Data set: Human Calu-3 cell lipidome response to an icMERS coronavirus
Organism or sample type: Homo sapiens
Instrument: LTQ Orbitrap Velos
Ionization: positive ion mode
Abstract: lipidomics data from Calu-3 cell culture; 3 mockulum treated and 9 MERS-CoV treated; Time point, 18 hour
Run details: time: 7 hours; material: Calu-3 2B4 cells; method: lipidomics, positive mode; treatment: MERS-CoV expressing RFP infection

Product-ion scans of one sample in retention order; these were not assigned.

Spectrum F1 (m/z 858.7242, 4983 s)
strong (>30%): 184.0134 800.9176 840.7842
medium (5-30%): 573.4266 574.3102 575.3476 594.6557 601.6688 602.6655 661.6876 757.0602 769.1926 771.0957 773.6628 774.7043 776.5627 777.6047 796.9352 798.4837 799.6750 801.8674 841.7614

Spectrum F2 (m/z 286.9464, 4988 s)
strong (>30%): 104.9917
medium (5-30%): 177.0667

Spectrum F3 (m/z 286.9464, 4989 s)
strong (>30%): 104.9368 269.2117
medium (5-30%): 155.1782 169.1383 177.0631 199.1310 205.0503 213.0937 225.1315 227.1093 229.0614 243.1611 244.0767 245.1618 251.3087 268.2184 270.1141
weak (<5%): 161.1173 217.1520 228.1656 257.7118 259.2179

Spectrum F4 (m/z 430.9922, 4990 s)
strong (>30%): 98.9836 311.2931
medium (5-30%): 104.9917 208.9517 312.2967
weak (<5%): 210.9489 344.6728

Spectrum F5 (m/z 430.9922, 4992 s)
strong (>30%): 311.3744 318.9939 320.9707 349.1395 413.3769
medium (5-30%): 104.9100 209.0617 237.2257 259.1491 269.1010 342.1828 343.1772 346.1134 361.2612 369.2444 371.2915 373.1982 387.3619 389.2372 395.4018 412.3617 414.4714

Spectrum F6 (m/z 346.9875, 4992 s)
strong (>30%): 104.9918 286.9797 329.1793
medium (5-30%): 95.0609 117.8499 128.1151 134.9245 284.9830 318.1476

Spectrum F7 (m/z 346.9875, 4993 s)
strong (>30%): 287.1252 289.1031 328.2789 329.3346
medium (5-30%): 123.0459 133.0789 151.1917 187.0186 211.2638 261.9729 263.1658 264.9824 271.2935 273.2328 280.3235 285.2578 301.2552 305.1783 319.2635 330.1625
weak (<5%): 199.1503 233.2809

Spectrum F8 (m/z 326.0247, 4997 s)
strong (>30%): 266.0052 266.9885
medium (5-30%): 224.9782
weak (<5%): 223.9774

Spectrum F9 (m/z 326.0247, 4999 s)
strong (>30%): 266.0003 267.0343 307.2849 308.2506
medium (5-30%): 265.1531 268.1648 284.1769 309.3138
weak (<5%): 123.0352 193.0963 207.1571 223.1210 238.1470 241.0201 244.0667 252.2397

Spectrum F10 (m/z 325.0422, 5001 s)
strong (>30%): 265.0059 307.2238
medium (5-30%): 123.0735 137.0051 181.0722 193.0881 209.1263 237.0921 243.1136 251.1128 263.2373 264.2528 265.9772 267.1147 279.2384 283.1071 289.2459 306.2233
weak (<5%): 177.1056 223.0503 282.1588 308.2244

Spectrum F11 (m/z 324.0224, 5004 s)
strong (>30%): 264.0023 264.9861
medium (5-30%): 222.9758 238.9993

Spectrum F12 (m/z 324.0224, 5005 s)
strong (>30%): 264.1106 265.1035 305.3179 306.2400
medium (5-30%): 123.1048 179.0903 180.0000 212.0686 235.2831 239.1267 249.1738 261.1617 266.1371 267.1803 279.3030 281.3055 282.1601 288.2749 289.3048 295.1115 295.9810 307.3088

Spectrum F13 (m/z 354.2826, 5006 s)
strong (>30%): 103.0206 175.1020 337.2982
medium (5-30%): 336.2902
weak (<5%): 267.0751 318.3745

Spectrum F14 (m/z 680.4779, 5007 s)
strong (>30%): 595.2867 620.3356 621.3451 622.5297 624.4921 662.6512 663.4922
medium (5-30%): 380.6599 409.3565 422.3819 498.6933 535.5361 568.4175 575.3704 576.3451 596.2143 603.3436 617.3741 623.3423 644.4246 645.5510 661.9963

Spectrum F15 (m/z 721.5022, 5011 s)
strong (>30%): 184.0725
medium (5-30%): 152.1142 166.9326 185.0748 214.9169 215.9651 218.0891 345.3890 360.8487 364.0905 400.9937 656.5964 661.4416

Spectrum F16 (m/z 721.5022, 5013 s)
strong (>30%): 184.1341 661.4777 662.3065 702.7573 703.7254
medium (5-30%): 421.4094 483.3534 533.8476 537.5211 549.7592 597.7133 616.2263 633.6609 634.9333 636.8895 639.4159 640.4218 663.6010 677.3010 685.7568 689.8361 704.7294

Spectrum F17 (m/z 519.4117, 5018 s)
strong (>30%): 104.9909 119.0078 125.9309 141.0743 313.1635 459.2866 461.3620 464.9927 474.1414

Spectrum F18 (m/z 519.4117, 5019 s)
strong (>30%): 459.3103 501.5698
medium (5-30%): 311.3680 333.2682 387.2741 431.3885 434.1180 435.0999 436.8693 437.6972 443.3250 445.4446 447.3992 457.4391 460.3360 461.1449 462.2989 476.1823 477.4400 484.4130 502.4987 511.0294

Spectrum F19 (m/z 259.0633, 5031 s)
strong (>30%): 157.0406 216.9562 241.2348
medium (5-30%): 156.1476 175.1367 177.1157 185.2097 198.1476 199.1669 201.1602 215.1603 230.8738 242.1538
weak (<5%): 97.0684 100.0105 139.1192 160.0755 197.0565 229.1972 236.2449

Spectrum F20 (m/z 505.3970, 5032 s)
strong (>30%): 445.3546 487.4182 488.4171
medium (5-30%): 333.2650 341.0672 405.3008 417.3400 420.2708 421.0323 423.0959 429.4056 431.4592 443.5275 446.2699 447.3567 448.4002 461.4116 463.4117 464.3878 469.4737 496.1711 497.1987

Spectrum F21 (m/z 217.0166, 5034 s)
strong (>30%): 157.1005
medium (5-30%): 111.0579 115.0648 129.0533 155.0800 173.0870 175.0887 199.1996 200.0915
weak (<5%): 123.0778 172.0238 176.0430

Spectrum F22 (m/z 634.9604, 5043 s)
strong (>30%): 574.9628 616.6667 617.5605
medium (5-30%): 255.1901 441.2695 503.5207 517.3216 528.9064 546.6160 549.4554 550.2748 553.2712 561.6570 573.8450 575.6350 576.6484 577.3996 590.6240 592.9016 599.5543 618.5662
weak (<5%): 502.0237

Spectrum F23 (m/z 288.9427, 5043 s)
strong (>30%): 104.9917 106.0856
medium (5-30%): 172.9708 174.9141 227.1997
weak (<5%): 228.2041

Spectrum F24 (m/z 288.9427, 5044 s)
strong (>30%): 105.0047 106.0121 227.1688 229.0716 271.2445
medium (5-30%): 87.9567 107.0206 123.1519 149.1293 161.1359 191.0873 203.1820 206.9867 215.0515 230.0345 231.0210 245.0719 247.0615 270.1917 272.1297
weak (<5%): 233.0906 260.1609

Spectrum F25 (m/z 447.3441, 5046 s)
strong (>30%): 141.0526 289.1422 307.1702
medium (5-30%): 85.0480 99.0768 148.9449 288.3506 429.3142
weak (<5%): 431.1067

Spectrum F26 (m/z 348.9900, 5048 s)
strong (>30%): 331.2125
medium (5-30%): 138.0083 178.9905 186.9939 191.1282 249.1562 263.2102 267.0340 287.2038 289.2842 291.2117 292.2765 313.2436 321.3329 332.2747
weak (<5%): 81.0572 151.1259 153.0037 261.2969 275.1777 305.1375 317.3622

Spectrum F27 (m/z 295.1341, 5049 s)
strong (>30%): 235.0830 237.1384 277.2098
medium (5-30%): 123.0922 137.1592 148.9821 177.1318 179.0983 207.1755 221.2206 239.1930 249.2808 253.2276 263.2692 278.2018
weak (<5%): 181.1688 193.0950 195.1378 225.1866 236.0798 248.2799 267.2522

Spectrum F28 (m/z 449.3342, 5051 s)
strong (>30%): 389.3173 391.2259 431.3718
medium (5-30%): 85.1123 141.0631 142.1404 289.0545 290.1882 291.2365 308.2303 309.2153 361.3570 364.0573 367.2049 377.1881 387.3174 392.2387 405.3350 407.1767 413.3051 432.3751 433.2116

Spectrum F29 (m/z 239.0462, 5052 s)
strong (>30%): 116.9675 138.0000 179.0264 195.0355 196.0389 197.0401
medium (5-30%): 117.9708 161.9999 180.9944 182.1534
weak (<5%): 134.9780 156.0107 196.1690 221.2019 222.1846

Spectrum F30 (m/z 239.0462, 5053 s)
strong (>30%): 178.9734 195.0248 195.9890 196.9565 221.1320
medium (5-30%): 133.1301 178.0182 181.1505 182.0930 193.1655 222.2563
weak (<5%): 124.0768 125.1417 137.0447 164.1324 180.0334 203.1837 220.2746

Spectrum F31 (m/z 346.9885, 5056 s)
strong (>30%): 104.9915 286.9791
medium (5-30%): 123.0797 139.1147 143.9563 289.0021

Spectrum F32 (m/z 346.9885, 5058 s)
strong (>30%): 287.2280 329.2616
medium (5-30%): 153.1979 165.1091 175.1145 179.1327 187.0266 208.0530 209.1627 235.2255 262.1605 265.0529 281.1261 283.2054 285.3152 289.0948 301.3252 303.3151 304.2356 305.1826 311.3461 328.3250

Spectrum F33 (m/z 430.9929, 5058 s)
strong (>30%): 98.9836 104.9918 208.9524 311.2934
medium (5-30%): 210.9497 312.2981 320.9167
weak (<5%): 316.9267 318.9238 343.0160 380.8757

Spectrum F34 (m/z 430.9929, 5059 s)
strong (>30%): 311.3508 318.9557 320.9242 349.0789 371.2036 413.3695
medium (5-30%): 104.9463 209.0119 211.0228 237.1331 269.1300 342.0837 343.1694 345.2825 346.0621 370.2511 372.1804 373.1664 385.1928 388.2237 412.3827 414.3353

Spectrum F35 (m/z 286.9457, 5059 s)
strong (>30%): 104.9917
medium (5-30%): 177.0668
weak (<5%): 160.9770 205.0445 208.0323

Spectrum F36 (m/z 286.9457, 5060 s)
strong (>30%): 104.9285 269.2755
medium (5-30%): 123.0282 155.0707 177.1378 205.0563 213.1032 225.1108 226.0705 227.1831 228.1943 229.0280 231.2167 243.1791 245.1678 259.3011 268.2289 270.2375
weak (<5%): 167.0806 173.1564 204.1377 223.2107

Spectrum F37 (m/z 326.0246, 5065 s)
strong (>30%): 224.9782 266.0052 266.9885
medium (5-30%): 223.9775
weak (<5%): 222.9927

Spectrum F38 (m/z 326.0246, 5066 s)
strong (>30%): 266.0049 267.0425 307.3518 308.2395
medium (5-30%): 181.0596 265.0586 284.3279 291.2362 309.1870
weak (<5%): 123.0353 139.0938 221.1291 237.1226 248.1871 251.1330 263.2045 268.1955 280.2889 289.3253 290.2939 297.2758 298.2274

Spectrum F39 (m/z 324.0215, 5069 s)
strong (>30%): 264.0023 264.9862
medium (5-30%): 222.9758 238.9993

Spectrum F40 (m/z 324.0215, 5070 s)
strong (>30%): 264.0435 265.0044 305.3039 306.2236 307.2121
medium (5-30%): 178.9933 180.0380 181.1043 221.1833 224.1953 235.2392 236.1487 239.0414 263.3263 266.1679 267.1859 277.2488 278.3210 279.1719 282.2024 287.2897 288.2370

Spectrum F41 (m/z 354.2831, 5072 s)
strong (>30%): 102.9875 175.0500 337.2134
medium (5-30%): 336.2315
weak (<5%): 267.0902 269.0159 294.2103 296.1628

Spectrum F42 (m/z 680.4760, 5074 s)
strong (>30%): 595.3994 620.4632 624.4921 662.5923 663.6006
medium (5-30%): 516.3203 537.5006 560.5383 567.3002 596.2020 598.5569 606.4761 608.7064 618.6369 621.4092 622.4734 623.3019 635.2706 636.7437 644.8391 650.9365 651.7625

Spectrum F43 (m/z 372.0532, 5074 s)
strong (>30%): 228.9007
medium (5-30%): 315.0099
weak (<5%): 104.9918 138.9923

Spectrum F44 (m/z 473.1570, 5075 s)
strong (>30%): 195.0355 237.0823 361.1555 417.2178
medium (5-30%): 103.0748 104.9914 116.9673 209.0773 227.0391 296.9416
weak (<5%): 175.8405 261.7611 361.7854 385.2103

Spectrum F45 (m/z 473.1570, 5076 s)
strong (>30%): 237.0329 417.2425
medium (5-30%): 194.9944 388.0983 391.0238 413.1967 415.2325 454.5205 455.4135 456.4279
weak (<5%): 181.0715 385.3382 389.0439 399.3986 412.4287 417.8596

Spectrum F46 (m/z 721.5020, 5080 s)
strong (>30%): 184.0726
medium (5-30%): 90.0400 102.1254 185.0761 207.9631 220.0542 277.9689 302.8799 321.0905 400.9975 515.8965 532.1517 608.4748

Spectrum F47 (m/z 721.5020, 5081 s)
strong (>30%): 661.5507 702.7255 703.6273 704.5179
medium (5-30%): 184.0474 485.3944 535.4609 559.5057 578.6818 589.6115 593.4722 595.5199 597.6126 606.5558 636.3212 637.3076 639.3722 643.7625 647.6639 662.6150 663.5963 694.0463

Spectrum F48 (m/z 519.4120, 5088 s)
strong (>30%): 459.3801 501.4700
medium (5-30%): 255.0116 333.3439 413.2388 431.4767 433.4071 434.2208 435.1964 437.2379 438.0983 445.4341 457.5194 460.2729 461.3684 475.5701 483.4867 484.3956 502.4463
weak (<5%): 458.4215 462.3297 474.9541

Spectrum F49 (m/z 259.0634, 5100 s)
strong (>30%): 156.9342 217.0577 240.2368 241.1091
medium (5-30%): 110.0560 131.0855 158.9811 163.0730 177.1468 185.0589 198.1634 199.0534 200.1949 203.2300 212.1138 214.1778 216.0502 223.1610 231.1585 242.1804
weak (<5%): 124.1594 201.0495

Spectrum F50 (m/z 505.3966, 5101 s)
strong (>30%): 445.4193 487.4091 496.8277
medium (5-30%): 361.4421 417.4175 420.0912 421.1474 423.0838 424.1199 428.3131 433.3356 444.7098 446.4341 447.3438 469.4521 488.2769 497.5716
weak (<5%): 259.1071 399.3964 431.3638 463.2806 470.4405

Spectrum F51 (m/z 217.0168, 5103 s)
strong (>30%): 157.1155 173.1216 199.1615
medium (5-30%): 129.0142 155.0633 158.0151 174.1068 175.1196 198.2003
weak (<5%): 111.0385 115.0099 176.0298

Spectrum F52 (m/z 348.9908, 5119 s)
strong (>30%): 331.3163
medium (5-30%): 123.1142 149.0074 167.0166 189.0791 193.1778 195.1676 235.2693 261.2022 264.0565 266.9216 272.8903 289.1502 290.2008 291.0542 303.1857 305.2064 306.2683 307.1357 313.1672 321.3467 332.1951

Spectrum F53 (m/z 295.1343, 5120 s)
strong (>30%): 237.0887 277.2215
medium (5-30%): 122.9225 149.0689 179.0609 181.1253 221.1549 235.1393 249.1620 251.2329 253.1903 259.2972 276.3447 278.1960
weak (<5%): 135.0849 165.1903 195.1524 205.1826 207.1633 223.1349 236.1316 239.1741

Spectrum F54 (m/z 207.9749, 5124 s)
strong (>30%): 125.0175 150.1133 151.0142 165.0981 166.1139 166.9420 180.1895 189.2406 190.0707 191.1093
medium (5-30%): 83.0355 108.0722 112.0914 112.9893 135.0578 147.8802 149.0901 161.1412 164.0072 179.1703 185.1092 193.0063

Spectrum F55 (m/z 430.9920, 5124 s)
strong (>30%): 98.9836 104.9917 311.2934
medium (5-30%): 208.9525 210.9494 312.2964
weak (<5%): 342.0183 343.0128

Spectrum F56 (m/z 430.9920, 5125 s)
strong (>30%): 311.3767 318.9098 320.9762 348.9724 371.2570 413.3208
medium (5-30%): 104.9575 208.9438 210.8976 237.0554 259.1300 312.2953 325.0402 343.1161 345.8691 370.2781 372.2361 373.1444 387.1854 395.3058 412.3866 414.2849

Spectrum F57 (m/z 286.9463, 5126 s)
strong (>30%): 104.9918
medium (5-30%): 177.0668

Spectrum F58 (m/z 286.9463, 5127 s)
strong (>30%): 105.0235 269.2556
medium (5-30%): 155.1378 177.1924 189.2153 205.0439 213.2031 227.0298 229.0067 244.1731 245.0937 246.0284 268.3001 270.3216
weak (<5%): 139.0652 183.1288 187.1154 215.2088 225.1834 251.2165 255.0750 266.9636

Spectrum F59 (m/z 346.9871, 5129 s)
strong (>30%): 287.1418 329.1937
medium (5-30%): 186.9555 193.1441 197.0300 220.2055 249.0891 262.1930 263.0526 264.9367 273.2291 286.1282 289.1178 291.2437 301.2265 303.1906 304.9738 311.1898 319.2158 328.1792 330.1516
weak (<5%): 235.1270

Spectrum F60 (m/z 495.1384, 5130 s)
strong (>30%): 259.0640 439.2017
medium (5-30%): 383.1389
